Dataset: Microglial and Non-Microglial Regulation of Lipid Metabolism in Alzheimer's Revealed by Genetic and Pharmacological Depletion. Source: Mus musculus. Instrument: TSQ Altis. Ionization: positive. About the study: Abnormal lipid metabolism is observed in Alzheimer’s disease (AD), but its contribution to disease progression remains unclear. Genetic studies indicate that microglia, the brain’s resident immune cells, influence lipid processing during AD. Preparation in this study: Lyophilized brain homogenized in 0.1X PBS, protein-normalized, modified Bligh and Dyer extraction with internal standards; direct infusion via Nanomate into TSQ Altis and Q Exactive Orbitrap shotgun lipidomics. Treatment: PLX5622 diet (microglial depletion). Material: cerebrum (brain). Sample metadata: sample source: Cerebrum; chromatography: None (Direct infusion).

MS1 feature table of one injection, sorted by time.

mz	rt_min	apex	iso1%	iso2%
890.8	12.18	2.8e5	-	-
631.4	12.19	4.2e5	-	-
939.6	12.19	2.9e5	-	-
889.8	12.19	2.8e5	-	-
623.6	12.19	2.8e5	-	-
691.7	12.19	2.8e5	-	-
895.1	12.23	2.9e5	-	-
969.2	12.23	2.8e5	73	-
690.7	12.23	2.7e5	-	-
574.9	12.24	2.9e5	-	-
752.3	12.26	7.1e5	-	-
885.0	12.26	2.8e5	-	-
710.3	12.28	6.7e5	-	-
551.2	12.29	2.7e5	-	-
727.6	12.34	3.5e5	-	-
869.0	12.34	3.0e5	-	-
651.2	12.36	3.4e5	-	-
885.8	12.36	2.9e5	-	-
729.5	12.36	2.9e5	-	-
911.7	12.36	2.7e5	-	-
674.7	12.38	8.2e5	-	-
750.4	12.38	6.9e5	-	-
677.5	12.38	3.0e5	-	-
629.2	12.39	3.4e5	-	-
711.8	12.39	3.1e5	-	-
631.7	12.39	2.9e5	-	-
730.3	12.41	3.9e5	-	-
846.9	12.41	3.3e5	-	-
896.7	12.41	3.2e5	-	-
827.4	12.41	3.1e5	-	-
886.8	12.41	2.9e5	-	-
942.8	12.43	3.2e5	-	-
907.0	12.43	2.8e5	84	-
961.8	12.43	2.7e5	-	-
900.6	12.44	3.4e5	-	-
910.9	12.44	2.9e5	-	-
603.3	12.46	3.4e5	-	-
970.6	12.46	3.1e5	-	-
933.4	12.46	2.9e5	-	-
969.5	12.46	2.7e5	83	-
601.6	12.48	3.8e5	-	-
707.5	12.48	3.5e5	-	-
908.7	12.48	2.8e5	-	-
927.8	12.48	2.8e5	-	-
753.1	12.49	7.1e5	-	-
826.4	12.49	4.5e5	-	-
972.0	12.49	3.2e5	-	-
872.8	12.51	3.2e5	-	-
748.8	12.54	7.4e5	-	-
579.0	12.54	2.9e5	-	-
824.7	12.56	4.6e5	-	-
897.8	12.56	3.5e5	-	-
730.4	12.58	6.4e5	-	-
928.8	12.58	2.9e5	87	-
716.6	12.58	2.9e5	-	-
620.9	12.59	2.9e5	-	-
718.0	12.61	2.8e5	-	-
745.0	12.64	3.6e5	-	-
910.5	12.68	2.8e5	-	-
837.5	12.69	3.8e5	-	-
883.4	12.69	2.9e5	-	-
825.2	12.69	2.9e5	-	-
900.6	12.71	3.3e5	-	-
868.2	12.71	2.8e5	-	-
707.1	12.73	2.7e5	-	-
508.1	12.74	3.9e5	-	-
871.5	12.74	3.3e5	-	-
689.0	12.74	3.2e5	-	-
826.3	12.76	4.3e5	-	-
828.2	12.78	4.4e5	-	-
708.8	12.78	3.4e5	-	-
876.4	12.78	3.4e5	-	-
903.0	12.78	2.7e5	-	-
710.2	12.79	5.1e5	-	-
721.4	12.81	2.9e5	-	-
869.6	12.84	3.9e5	-	-
912.9	12.84	2.7e5	-	-
929.4	12.84	2.7e5	-	-
871.8	12.93	3.5e5	-	-
537.6	12.94	4.1e5	-	-
